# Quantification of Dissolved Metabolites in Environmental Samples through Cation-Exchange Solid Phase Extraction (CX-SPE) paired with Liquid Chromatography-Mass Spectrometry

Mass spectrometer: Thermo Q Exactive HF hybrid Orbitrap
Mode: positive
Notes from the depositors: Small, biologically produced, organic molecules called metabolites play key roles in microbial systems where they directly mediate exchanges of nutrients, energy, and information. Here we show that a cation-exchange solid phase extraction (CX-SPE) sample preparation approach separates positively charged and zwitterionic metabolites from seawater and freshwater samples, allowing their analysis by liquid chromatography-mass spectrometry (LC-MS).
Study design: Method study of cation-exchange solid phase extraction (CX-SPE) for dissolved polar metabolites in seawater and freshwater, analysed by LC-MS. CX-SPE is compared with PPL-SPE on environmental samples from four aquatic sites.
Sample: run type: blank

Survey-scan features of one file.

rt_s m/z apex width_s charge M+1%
445 540.536 2.2e4 7 - -
445 151.050 2.2e4 10 - -
445 105.034 1.7e4 9 - -
446 170.118 2.8e4 5 - -
446 84.081 2.6e4 48 - -
446 564.259 2.3e4 30 - -
446 127.062 2.1e4 10 - -
446 297.160 1.8e4 6 - -
447 257.152 8.3e4 37 - -
447 411.261 3.2e4 116 - -
447 237.077 2.1e4 8 - -
447 521.217 2.1e4 7 - -
447 196.097 1.6e4 6 - -
447 126.055 1.5e4 8 - -
448 246.134 2.8e4 62 - -
448 224.100 2.4e4 13 - -
448 174.113 2.1e4 18 - -
449 445.667 8.7e4 11 - -
449 150.113 3.1e4 79 - -
449 178.058 2.8e4 23 - -
449 398.125 2.3e4 11 - -
449 312.144 2.3e4 13 - -
449 317.172 2.0e4 13 - -
449 165.139 1.7e4 8 - -
450 111.044 4.8e4 20 - -
450 91.095 3.4e4 240 - -
450 126.078 3.4e4 59 - -
450 110.080 3.2e4 94 - -
450 233.915 2.8e4 34 - -
450 150.092 2.5e4 52 - -
450 298.177 2.4e4 8 - -
450 477.227 2.3e4 9 - -
450 184.108 2.1e4 8 - -
450 550.710 7.6e4 26 - -
450 168.063 3.6e4 17 - -
450 135.010 3.0e4 6 - -
450 485.135 2.7e4 10 - -
450 140.959 2.6e4 15 - -
450 202.180 2.6e4 26 - -
450 235.913 2.4e4 22 - -
450 422.203 2.2e4 82 - -
450 121.076 2.2e4 35 - -
450 312.041 1.5e4 7 - -
451 340.123 6.4e4 23 - -
451 579.689 5.3e4 17 - -
451 294.033 4.9e4 88 - -
451 340.620 4.1e4 37 - -
451 216.096 3.9e4 33 - -
451 492.238 2.9e4 6 - -
451 235.075 2.8e4 6 - -
451 153.066 2.5e4 125 - -
451 372.962 2.3e4 9 - -
452 112.040 5.6e4 15 - -
452 130.050 4.8e4 13 - -
452 123.081 2.9e4 11 - -
452 139.098 2.4e4 13 - -
452 82.946 2.2e4 21 - -
452 304.176 2.1e4 18 - -
452 160.108 1.7e4 6 - -
453 136.994 4.7e4 13 - -
453 90.917 4.4e4 11 - -
453 85.040 3.5e4 17 - -
453 84.045 2.7e4 21 - -
453 149.060 2.1e4 15 - -
454 474.145 8.7e4 30 - -
454 106.948 3.5e4 14 - -
454 281.150 3.4e4 58 - -
454 145.995 2.9e4 7 - -
454 251.223 2.9e4 56 - -
454 580.190 2.8e4 12 2 106
454 156.081 2.1e4 7 - -
454 164.107 1.8e4 21 - -
455 109.040 3.4e4 14 - -
455 170.097 2.2e4 13 - -
455 67.030 1.9e4 16 - -
456 613.246 6.1e4 123 - -
456 410.184 3.5e4 21 - -
456 179.064 2.7e4 34 - -
456 319.055 2.7e4 18 - -
456 352.047 2.4e4 44 - -
456 109.102 1.7e4 9 - -
457 100.937 1.1e5 16 - -
457 115.948 9.8e4 15 - -
457 141.066 7.3e4 15 - -
457 150.965 6.7e4 14 - -
457 104.969 6.6e4 12 - -
457 181.647 6.3e4 16 - -
457 163.001 4.8e4 9 - -
457 439.211 4.7e4 19 - -
457 504.124 4.3e4 16 - -
457 144.928 3.1e4 88 - -
457 97.066 3.0e4 15 - -
457 238.061 2.8e4 5 - -
457 722.511 2.8e4 50 - -
458 105.045 9.6e4 8 - -
458 615.263 9.3e4 86 - -
458 421.201 9.0e4 156 - -
458 136.022 6.6e4 21 - -
458 489.046 6.2e4 15 - -
458 180.379 6.2e4 17 - -
458 127.051 6.0e4 14 - -
458 368.601 4.2e4 25 - -
458 551.211 3.4e4 45 - -
458 202.993 3.0e4 17 - -
458 369.599 3.0e4 10 - -
458 98.985 2.9e4 28 - -
458 447.692 2.9e4 26 - -
458 224.100 2.5e4 25 - -
458 136.019 2.4e4 10 - -
458 261.121 2.2e4 57 - -
458 564.259 2.2e4 20 - -
459 475.144 5.1e4 19 - -
459 144.138 4.1e4 32 - -
459 180.832 3.9e4 17 - -
459 227.249 3.7e4 17 - -
459 135.055 3.5e4 12 - -
459 474.646 3.3e4 45 - -
459 181.190 3.1e4 16 - -
459 250.941 2.7e4 16 - -
459 244.177 2.3e4 9 - -
459 152.071 2.2e4 27 - -
459 101.108 1.9e4 26 - -
460 213.160 4.1e4 37 - -
460 135.011 3.8e4 10 - -
460 166.087 3.3e4 13 - -
460 239.149 2.8e4 37 - -
460 235.914 2.4e4 7 - -
460 427.155 2.4e4 16 - -
460 431.287 2.3e4 8 - -
460 373.233 2.2e4 7 - -
460 121.076 2.1e4 8 - -
460 344.228 2.1e4 7 - -
460 227.184 1.6e4 10 - -
461 108.056 2.5e4 23 - -
461 113.084 2.4e4 10 - -
461 614.249 2.1e4 5 - -
461 452.322 2.0e4 17 - -
461 167.082 1.9e4 4 - -
462 406.204 4.0e4 43 - -
462 96.058 3.1e4 161 - -
462 113.060 3.0e4 94 - -
462 163.087 2.4e4 58 - -
462 140.071 2.1e4 11 - -
462 134.097 2.1e4 5 - -
463 105.045 9.0e4 7 - -
463 119.090 6.8e4 19 - -
463 329.280 4.4e4 26 - -
463 464.993 3.9e4 23 - -
463 453.191 3.0e4 37 - -
463 209.154 3.0e4 38 - -
463 124.040 2.4e4 33 - -
463 659.288 2.3e4 33 - -
463 141.102 1.9e4 10 - -
464 353.207 3.1e4 28 - -
464 185.129 2.5e4 11 - -
464 158.118 2.4e4 33 - -
464 315.301 2.4e4 28 - -
464 154.087 2.2e4 13 - -
464 543.658 2.1e4 8 - -
464 217.090 1.9e4 8 - -
465 291.113 9.9e4 9 - -
465 430.058 7.0e4 11 - -
465 196.027 6.1e4 11 - -
465 641.147 4.6e4 9 - -
465 211.294 4.4e4 44 - -
465 616.264 3.1e4 79 - -
465 275.278 2.6e4 44 - -
465 168.066 1.7e4 25 - -
466 257.152 7.4e4 22 - -
466 218.970 7.0e4 11 - -
466 176.139 5.9e4 19 - -
466 275.104 2.4e4 51 - -
466 313.997 2.0e4 6 - -
466 173.092 1.8e4 13 - -
466 120.056 1.6e4 9 - -
466 164.119 1.5e4 13 - -
467 437.612 3.9e4 10 - -
467 98.061 2.1e4 10 - -
467 272.152 2.1e4 42 - -
467 149.060 1.6e4 29 - -
468 227.243 2.8e4 39 - -
468 153.077 2.1e4 10 - -
468 410.374 2.0e4 10 - -
468 135.044 2.0e4 23 - -
468 82.053 2.0e4 10 - -
468 156.102 1.9e4 7 - -
468 61.068 3.0e4 82 - -
468 122.060 1.9e4 43 - -
468 326.160 1.8e4 10 - -
468 126.086 1.7e4 7 - -
468 180.113 1.7e4 8 - -
469 315.158 3.4e4 134 - -
469 543.156 3.3e4 12 - -
469 399.347 3.2e4 72 - -
469 407.051 2.7e4 51 - -
469 170.118 2.5e4 49 - -
469 150.113 2.2e4 14 - -
469 126.055 2.1e4 14 - -
469 170.129 1.7e4 9 - -
469 278.904 1.7e4 11 - -
470 252.138 4.1e4 72 - -
470 90.056 2.9e4 69 - -
470 232.137 2.5e4 44 - -
470 134.072 2.3e4 39 - -
470 207.124 2.2e4 9 - -
470 182.081 2.1e4 24 - -
470 397.398 1.9e4 8 - -
470 436.199 1.9e4 15 - -
470 212.323 1.5e4 16 - -
470 147.055 1.5e4 6 - -
470 167.118 1.5e4 11 - -
471 410.184 2.4e4 22 - -
471 521.217 2.4e4 28 - -
471 167.107 1.9e4 20 - -
471 211.170 1.8e4 13 - -
471 127.062 1.6e4 12 - -
472 237.076 2.8e4 21 - -
472 313.144 2.1e4 23 - -
472 187.144 1.9e4 22 - -
472 394.190 1.9e4 16 - -
472 111.081 1.9e4 7 - -
472 92.071 1.8e4 8 - -
473 216.067 3.3e4 80 - -
473 154.050 3.2e4 38 - -
473 170.081 2.6e4 19 - -
473 208.133 1.7e4 12 - -
474 243.134 2.0e4 7 - -
475 105.045 1.0e5 19 - -
475 155.054 3.7e4 9 - -
475 368.601 3.1e4 33 - -
475 658.251 2.5e4 16 - -
475 614.250 2.1e4 7 - -
475 335.159 2.1e4 14 - -
475 121.076 1.9e4 18 - -
475 430.022 1.9e4 11 - -
475 103.095 1.7e4 9 - -
476 136.022 6.7e4 10 - -
476 385.197 4.4e4 68 - -
476 448.165 3.3e4 24 - -
476 143.154 3.1e4 64 - -
476 580.688 2.9e4 30 - -
476 139.098 2.5e4 36 - -
476 97.065 1.7e4 21 - -
476 477.227 1.5e4 9 - -
477 579.278 4.0e4 82 - -
477 112.062 2.7e4 27 - -
477 371.229 2.4e4 9 - -
477 427.155 2.1e4 40 - -
477 297.160 1.9e4 10 - -
477 217.089 1.5e4 14 - -
478 466.991 2.6e4 46 - -
478 369.102 2.6e4 23 - -
478 492.238 2.1e4 4 - -
479 166.108 3.3e4 16 - -
479 255.044 2.4e4 7 - -
479 163.050 2.3e4 11 - -
479 561.083 1.9e4 24 - -
479 189.074 1.7e4 16 - -
480 257.152 6.5e4 28 - -
480 141.034 3.6e4 12 - -
480 173.071 2.3e4 34 - -
480 101.108 2.0e4 14 - -
481 110.080 2.2e4 26 - -
481 250.942 2.1e4 9 - -
481 98.061 1.9e4 18 - -
482 108.081 1.8e4 6 - -
482 319.055 1.5e4 7 - -
483 462.143 2.5e4 41 - -
483 158.097 1.9e4 23 - -
483 416.373 1.8e4 7 - -
483 349.995 1.6e4 7 - -
483 211.868 1.5e4 7 - -
483 312.145 1.5e4 8 - -
484 467.147 5.9e4 75 - -
484 100.051 4.2e4 15 - -
484 411.261 2.4e4 21 - -
484 180.109 2.3e4 27 - -
484 714.212 2.3e4 17 - -
484 128.071 2.2e4 26 - -
484 243.134 1.9e4 5 - -
484 94.053 1.6e4 22 - -
484 447.692 3.2e4 34 - -
484 245.079 2.8e4 43 - -
484 102.055 2.4e4 26 - -
484 580.190 1.8e4 26 - -
484 226.054 1.8e4 24 - -
484 313.997 1.7e4 12 - -
484 134.097 1.5e4 7 - -
485 551.709 2.3e4 37 - -
485 114.055 2.1e4 20 - -
485 245.150 2.0e4 11 - -
485 224.100 2.0e4 20 - -
485 523.232 1.8e4 14 - -
485 564.259 1.6e4 7 - -
486 252.025 2.0e4 18 - -
487 93.035 2.1e4 35 - -
487 88.022 1.9e4 23 - -
487 170.093 1.8e4 16 - -
487 165.139 1.5e4 8 - -
488 87.092 1.0e5 5 - -
488 412.390 7.3e4 4 - -
488 354.337 2.7e4 8 - -
488 108.081 1.9e4 14 - -
488 429.199 1.6e4 7 - -
489 524.217 4.1e4 75 - -
489 97.992 2.3e4 41 - -
489 189.020 2.0e4 18 - -
489 185.129 1.8e4 8 - -
489 126.055 1.6e4 12 - -
489 115.095 1.5e4 6 - -
490 166.017 6.6e4 10 - -
490 551.211 4.0e4 8 - -
490 352.047 2.3e4 16 - -
490 492.238 2.0e4 7 - -
490 152.071 1.9e4 23 - -
490 136.076 1.8e4 26 - -
490 215.088 1.8e4 35 - -
490 411.261 1.7e4 9 - -
490 172.097 1.6e4 7 - -
490 294.134 1.5e4 8 - -
491 178.108 9.4e4 21 - -
491 139.018 3.4e4 56 - -
491 474.646 2.7e4 31 - -
491 317.171 2.4e4 40 - -
491 121.040 2.1e4 18 - -
491 659.288 1.9e4 12 - -
491 140.071 1.8e4 26 - -
491 67.030 1.7e4 23 - -
491 176.092 1.5e4 8 - -
491 212.324 1.5e4 18 - -
492 436.198 2.0e4 8 - -
492 164.107 1.8e4 23 - -
492 123.081 1.8e4 38 - -
493 678.997 2.8e4 36 - -
493 471.355 2.7e4 17 - -
493 393.291 2.2e4 17 - -
493 658.251 2.0e4 13 - -
493 312.144 1.8e4 12 - -
493 140.057 1.7e4 17 - -
493 398.126 1.5e4 7 - -
494 136.022 5.9e4 15 - -
494 150.113 1.8e4 20 - -
494 84.081 1.8e4 16 - -
495 371.229 1.7e4 14 - -
496 162.113 5.3e4 16 - -
496 212.901 3.4e4 32 - -
496 113.084 2.2e4 10 - -
496 331.202 2.2e4 14 - -
496 257.186 2.2e4 13 - -
496 536.165 1.6e4 8 - -
497 278.903 2.2e4 17 - -
497 112.040 2.0e4 12 - -
497 521.217 1.7e4 14 - -
497 126.086 1.6e4 15 - -
497 245.096 1.6e4 11 - -
498 218.936 1.7e4 10 - -
498 335.159 1.6e4 8 - -
499 113.060 2.2e4 29 - -
499 82.946 2.1e4 33 - -
499 269.035 1.9e4 7 - -
499 179.118 1.9e4 30 - -
499 97.065 1.8e4 13 - -
499 149.060 1.7e4 7 - -
499 152.107 1.5e4 11 - -
500 178.058 2.1e4 6 - -
500 140.959 2.0e4 39 - -
500 91.042 1.8e4 15 - -
500 73.066 1.7e4 11 - -
500 220.134 1.5e4 7 - -
501 602.662 2.5e4 6 - -
501 422.203 2.1e4 9 - -
501 532.721 1.9e4 10 - -
501 239.065 1.8e4 5 - -
501 250.942 1.8e4 19 - -
501 313.144 1.6e4 12 - -
502 337.983 4.7e4 10 - -
502 187.144 2.0e4 17 - -
502 227.237 1.9e4 7 - -
502 131.163 1.8e4 9 - -
502 136.076 1.6e4 9 - -
503 549.071 5.1e4 6 - -
503 335.986 5.1e4 6 - -
503 496.119 4.0e4 6 - -
503 126.896 4.0e4 6 - -
503 497.119 4.0e4 6 - -
503 354.337 3.7e4 7 - -
503 124.898 3.5e4 6 - -
503 146.081 2.1e4 15 - -
503 410.183 2.0e4 6 - -
503 154.087 1.8e4 7 - -
503 158.118 1.6e4 8 - -
504 109.102 1.8e4 13 - -
506 239.150 1.1e5 4 - -
506 137.108 1.1e5 4 - -
506 169.097 1.1e5 4 - -
506 273.147 1.1e5 5 - -
506 257.152 1.0e5 18 - -
506 244.177 9.4e4 7 - -
506 157.134 9.4e4 3 - -
506 194.129 9.0e4 6 - -
